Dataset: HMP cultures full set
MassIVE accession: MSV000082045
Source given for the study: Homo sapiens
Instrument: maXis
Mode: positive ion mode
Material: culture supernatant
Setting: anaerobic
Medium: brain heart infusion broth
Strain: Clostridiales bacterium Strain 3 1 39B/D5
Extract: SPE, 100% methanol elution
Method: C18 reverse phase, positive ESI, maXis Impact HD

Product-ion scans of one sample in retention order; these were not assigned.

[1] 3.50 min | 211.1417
86.0947 356
88.9074 135
113.0971 152
114.0732 89
120.0490 93
125.9860 135
140.1443 190
153.0634 131
154.0762 102
172.9573 89
183.1469 152
193.1183 76
200.1261 140
211.1443 999

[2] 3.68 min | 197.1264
74.9294 99
101.0794 114
111.1143 80
141.1397 88
150.9910 111
153.0896 99
154.0734 99
156.0776 88
156.9622 107
160.0644 84
169.1308 240
174.9676 95
175.9632 80
197.1265 999

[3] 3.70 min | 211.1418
86.0945 81
107.0855 89
131.9197 43
137.0686 105
154.0681 155
155.1526 81
165.1289 120
211.1418 999

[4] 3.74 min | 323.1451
110.0669 81
114.0615 78
165.0539 78
167.0430 81
185.1848 78
197.1283 101
233.0998 78
251.1203 240
263.1054 68
283.1128 71
289.1440 75
290.1783 162
317.1029 71
323.1471 999

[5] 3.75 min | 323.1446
84.0541 118
240.0273 121
251.1282 148
252.8071 84
263.1484 81
267.1272 91
273.1080 87
283.8982 118
302.1791 111
308.7188 114
317.0996 219
321.1617 94
321.2097 84
323.1426 999

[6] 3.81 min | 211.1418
83.0832 78
86.0922 54
98.0586 83
123.1100 70
137.0881 99
140.0487 78
142.9131 89
150.9349 62
154.0725 59
157.0097 59
160.0588 56
183.1476 113
186.9609 86
211.1413 999

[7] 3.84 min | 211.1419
84.9587 104
86.0922 88
98.0508 75
98.0683 91
114.0828 72
115.0887 81
117.9908 133
142.9659 78
153.0856 81
154.0710 75
162.0047 62
177.1647 85
183.1670 150
211.1427 999

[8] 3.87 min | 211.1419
86.0780 68
86.0976 243
88.9484 59
98.0563 138
114.0877 79
115.0905 59
142.0098 76
154.0713 85
154.0909 71
166.0526 79
168.1374 87
183.1504 90
184.1004 87
211.1405 999

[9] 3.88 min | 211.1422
86.0918 152
99.0609 117
124.9602 105
125.0215 90
183.1533 66
188.9028 82
199.0372 55
211.1396 999

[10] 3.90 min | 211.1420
86.0937 248
98.0569 175
123.1172 51
127.0742 30
133.9646 53
147.9386 41
151.0024 32
154.0744 51
155.0815 53
161.0670 88
187.1118 60
191.9352 41
194.9016 32
211.1425 999

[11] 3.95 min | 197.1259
115.9598 80
124.1068 59
126.9332 91
140.9510 77
141.0263 102
166.9839 59
168.0748 84
173.0775 40
174.0751 91
197.1250 999

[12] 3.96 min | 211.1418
86.1012 232
100.9886 114
111.0832 53
117.9971 90
125.9822 114
126.9800 130
153.0829 114
155.1487 98
168.9615 135
171.0051 49
172.9730 106
176.1053 69
177.0781 106
211.1414 999

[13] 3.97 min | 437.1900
130.8818 81
141.0174 141
257.1382 81
285.1272 69
288.9196 69
305.0395 72
315.0099 75
332.9781 81
334.0508 78
336.1897 75
343.7089 93
360.3318 69
414.1611 78
437.1902 999

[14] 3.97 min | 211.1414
86.0950 180
98.0507 92
122.0927 84
143.9876 112
154.0627 124
155.0795 100
165.0957 88
167.0010 132
171.9827 88
177.0205 64
188.9550 88
195.0519 124
201.0731 108
211.1421 999

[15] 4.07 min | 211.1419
84.0775 50
86.0945 102
140.0455 48
150.1263 52
152.0517 30
154.0711 32
154.0970 30
165.0266 55
168.9513 29
175.9560 50
178.9971 50
183.1484 38
184.1466 102
211.1436 999

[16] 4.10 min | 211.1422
86.0935 63
99.0740 60
114.0931 63
114.9420 57
117.9961 57
137.0963 87
139.1334 72
149.0574 78
155.1551 75
163.0873 60
169.0598 87
178.9821 66
183.1452 156
211.1411 999

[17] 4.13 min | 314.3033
81.0670 88
95.0828 59
97.0585 62
107.0827 76
109.1000 66
140.9857 64
175.0964 66
225.0364 66
266.2829 114
269.0003 83
278.2868 151
296.2903 999
297.2903 78
314.2999 476

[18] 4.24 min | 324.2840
130.8863 58
184.8666 105
187.9533 70
202.8809 89
241.0833 78
253.0798 101
271.0896 70
279.0437 117
279.9865 66
283.0572 62
301.9633 43
303.7602 62
305.8926 78
324.2871 999

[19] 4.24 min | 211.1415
86.0924 259
98.0583 203
114.0941 120
125.9834 75
127.0829 79
131.0425 83
139.1113 135
143.9974 64
149.9346 75
151.0722 75
154.0730 150
183.1434 184
183.1653 146
211.1420 999

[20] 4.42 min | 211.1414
84.0459 97
85.1056 83
86.0942 158
98.0577 104
114.0888 144
129.9318 111
136.0912 90
153.1378 90
155.1513 97
168.1398 108
175.9530 216
176.9730 101
195.0731 86
211.1391 999

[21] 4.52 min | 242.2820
98.0566 146
120.0773 90
158.9449 62
159.9782 140
163.1429 68
176.9285 50
187.0264 62
200.9478 90
242.2812 999

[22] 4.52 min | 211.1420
82.0288 115
86.0932 183
122.9462 86
127.0860 90
132.9162 104
155.1524 93
167.1394 72
170.0125 90
171.0723 104
186.9882 79
188.9284 90
194.1172 83
206.9658 90
211.1420 999

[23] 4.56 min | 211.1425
84.9578 111
86.0907 121
86.9558 177
115.0945 177
127.0798 141
138.0521 131
138.1259 434
139.0358 116
143.9889 141
154.0758 161
155.1581 146
167.1563 111
209.1288 146
211.1415 999

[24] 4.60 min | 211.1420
86.0935 100
98.0592 97
127.9835 64
152.9637 54
153.0615 82
154.0657 254
177.0037 64
183.1474 200
185.1629 79
186.9607 39
190.0993 104
194.0638 93
211.1410 999

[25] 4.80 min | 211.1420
81.0679 77
84.9577 113
86.0967 135
95.0835 93
98.0578 77
98.9828 68
114.1053 93
140.0421 39
143.9498 100
159.0510 61
183.1495 93
211.1451 999

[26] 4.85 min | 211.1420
86.0923 69
86.9533 63
117.9949 56
154.0693 250
158.0294 69
166.0907 96
166.1237 89
189.9827 69
211.1431 999

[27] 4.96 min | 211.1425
81.0697 88
84.9544 95
86.0942 77
97.9911 91
98.0598 88
137.0067 95
138.1173 88
143.9937 109
154.0714 84
167.1428 98
183.1370 74
186.9269 98
196.9085 81
211.1406 999

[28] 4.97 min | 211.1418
83.0854 77
84.9574 103
86.0927 366
98.0566 99
99.9844 95
115.9607 103
125.0942 129
126.1480 112
138.1250 177
148.0351 99
159.0349 82
170.9627 73
204.9624 103
211.1430 999

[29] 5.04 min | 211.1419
86.0923 159
95.0823 98
125.0354 123
127.0836 98
143.9952 76
150.0930 80
153.0666 112
154.0713 123
166.1179 80
167.1166 94
183.1251 101
185.1645 87
192.1150 98
211.1435 999

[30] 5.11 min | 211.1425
86.0937 107
98.0550 100
99.1137 92
131.9271 88
138.1297 84
139.0728 100
155.1519 88
164.1160 139
168.1354 96
173.8990 76
178.0624 127
183.1494 68
198.1422 84
211.1411 999

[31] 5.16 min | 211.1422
86.0925 61
98.0579 135
100.0493 61
127.0818 92
131.9248 55
137.0990 46
154.0723 70
155.0671 70
156.0741 40
185.1610 83
192.0635 49
202.0546 55
211.1388 999

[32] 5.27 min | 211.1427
86.0961 60
98.0577 65
125.0686 62
127.0856 57
134.9719 57
138.1196 40
151.8880 57
177.1650 91
183.0706 71
183.1478 116
194.0800 71
202.0961 60
211.1460 999

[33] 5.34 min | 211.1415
84.9592 88
85.0946 62
86.0947 180
114.0839 85
178.0731 72
183.9619 134
187.9707 59
211.1396 999

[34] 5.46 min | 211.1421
98.0593 82
131.9289 56
134.0749 82
138.1264 75
150.0665 75
151.0573 75
154.0716 56
165.0462 72
171.0745 56
175.0049 85
183.1482 138
186.0296 82
198.1323 56
211.1408 999

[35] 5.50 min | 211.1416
83.9714 65
86.0927 61
98.0552 42
125.9841 111
136.0013 81
156.1583 127
158.0621 123
162.0054 123
176.1215 92
182.0758 73
183.1474 196
185.1597 42
209.1769 138
211.1420 999

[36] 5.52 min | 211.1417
86.0915 70
98.0579 136
118.0595 55
149.0068 99
153.0681 84
154.0727 118
156.9777 95
168.0798 110
177.0039 107
184.9599 110
190.0157 99
199.0607 88
211.1427 999

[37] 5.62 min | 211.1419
86.0973 83
90.9071 133
94.0282 95
98.0571 166
125.9848 95
128.0871 95
132.0522 162
145.0765 100
151.0819 104
152.0645 87
155.1523 95
183.1469 108
205.0281 87
211.1420 999

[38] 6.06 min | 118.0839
117.9541 109
118.0464 117
118.0820 999

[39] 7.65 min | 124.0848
83.0605 66
85.0733 42
106.0705 59
124.0851 999

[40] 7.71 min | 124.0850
85.0704 36
105.9493 55
106.0741 57
124.0847 999

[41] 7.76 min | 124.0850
107.0580 79
107.0759 40
124.0849 999

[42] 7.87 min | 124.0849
83.0663 37
124.0856 999

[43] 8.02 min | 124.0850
123.0912 104
124.0854 999
124.1663 11
124.3507 21

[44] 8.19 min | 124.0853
97.0752 15
106.0723 15
124.0863 999

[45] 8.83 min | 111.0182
74.9358 80
78.9972 322
83.9960 74
88.0025 364
92.9984 97
97.0085 999
98.0078 199
100.0208 94
106.0137 259

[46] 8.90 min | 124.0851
83.0566 29
84.0595 8
84.0753 16
96.0620 8
122.0817 8
124.0847 999

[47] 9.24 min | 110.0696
88.0025 135
89.0017 147
97.0073 225
98.0022 213
106.0092 123
110.0699 999

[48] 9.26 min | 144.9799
85.0376 40
121.9643 999
123.8593 31
123.9631 127
128.9595 33
131.9601 335
133.9537 40
144.9806 232

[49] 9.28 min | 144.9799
103.9530 64
121.9627 999
122.9692 42
123.9642 173
131.9603 340
133.9628 113
144.9826 205

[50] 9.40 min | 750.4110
175.1159 41
219.0922 88
299.0210 45
331.1465 51
471.1617 78
473.1458 46
653.3214 50
693.3520 136
694.3517 87
695.3558 62
709.3821 999
710.3839 509
711.3804 451
712.3860 125

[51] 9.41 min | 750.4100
173.1302 52
191.1417 36
219.0910 90
301.0226 34
331.1491 48
653.3191 44
693.3476 128
694.3535 74
695.3517 57
709.3800 999
710.3859 335
711.3826 346
712.3798 152
750.4062 48

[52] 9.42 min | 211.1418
153.1307 111
162.1068 118
165.0942 167
166.1007 122
174.0998 146
184.1459 104
184.9903 146
185.0825 111
185.1245 104
189.1056 104
190.8975 268
194.1141 164
198.1133 118
211.1424 999

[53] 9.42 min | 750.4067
191.1432 40
219.0951 76
220.0950 45
301.0197 33
315.0570 54
331.1456 74
653.3088 53
693.3511 135
694.3510 38
695.3464 41
709.3784 999
710.3860 516
711.3775 445
712.3823 106

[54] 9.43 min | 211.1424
101.0648 159
163.0923 188
169.1178 150
177.1151 121
181.0604 142
183.1465 184
190.9000 276
192.1121 130
192.8981 134
197.1255 272
200.7855 130
206.1010 138
206.1699 130
211.1412 999

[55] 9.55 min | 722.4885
251.0414 80
327.0746 182
383.1389 96
439.2016 209
440.2068 59
495.2637 354
496.2643 70
551.3251 86
607.3892 223
663.4511 568
664.4529 206
665.4609 49
685.4341 999
686.4337 270

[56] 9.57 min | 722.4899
251.0434 98
327.0728 131
383.1425 91
439.2000 176
495.2629 367
496.2646 106
551.3309 56
607.3887 139
608.3929 55
663.4475 418
664.4549 207
665.4581 64
685.4334 999
686.4374 326

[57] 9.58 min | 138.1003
79.0211 999
95.0600 964

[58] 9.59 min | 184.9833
74.9352 333
92.9480 279
114.9547 576
116.9712 261
128.9550 261
130.9449 297
143.9522 306
161.9676 396
165.0968 261
166.0990 486
167.1183 459
180.0773 351
182.1298 261
184.9836 999

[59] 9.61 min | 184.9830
114.9539 742
115.9608 391
118.0592 364
139.0154 378
143.9553 999
155.0810 446
159.9549 364
161.1063 432
161.9628 486
166.0972 459
170.0874 351
177.1133 391

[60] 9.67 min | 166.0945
83.0586 336
84.0513 189
109.0730 127
120.0790 343
124.0852 274
135.0914 108
147.9575 100
161.1100 104
164.1149 108
166.0979 999

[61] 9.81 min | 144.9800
85.0433 109
91.0496 51
91.9307 46
114.9556 55
116.9478 27
121.9618 999
123.9642 202
131.9601 793
132.9615 36
133.9564 66
144.9805 250

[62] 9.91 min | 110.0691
88.0066 119
91.9871 80
93.0477 75
97.9935 69
110.0703 999

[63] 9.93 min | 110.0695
78.9975 69
83.9943 90
88.0022 69
93.0422 58
94.0624 71
110.0697 999

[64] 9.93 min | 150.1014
80.9461 117
107.0673 75
109.0728 208
110.0694 133
111.0837 87
122.0667 50
123.0807 71
130.9424 71
133.0552 83
133.0722 104
136.0934 62
150.1002 999

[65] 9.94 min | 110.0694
88.0041 92
93.0437 45
97.0104 100
110.0691 999
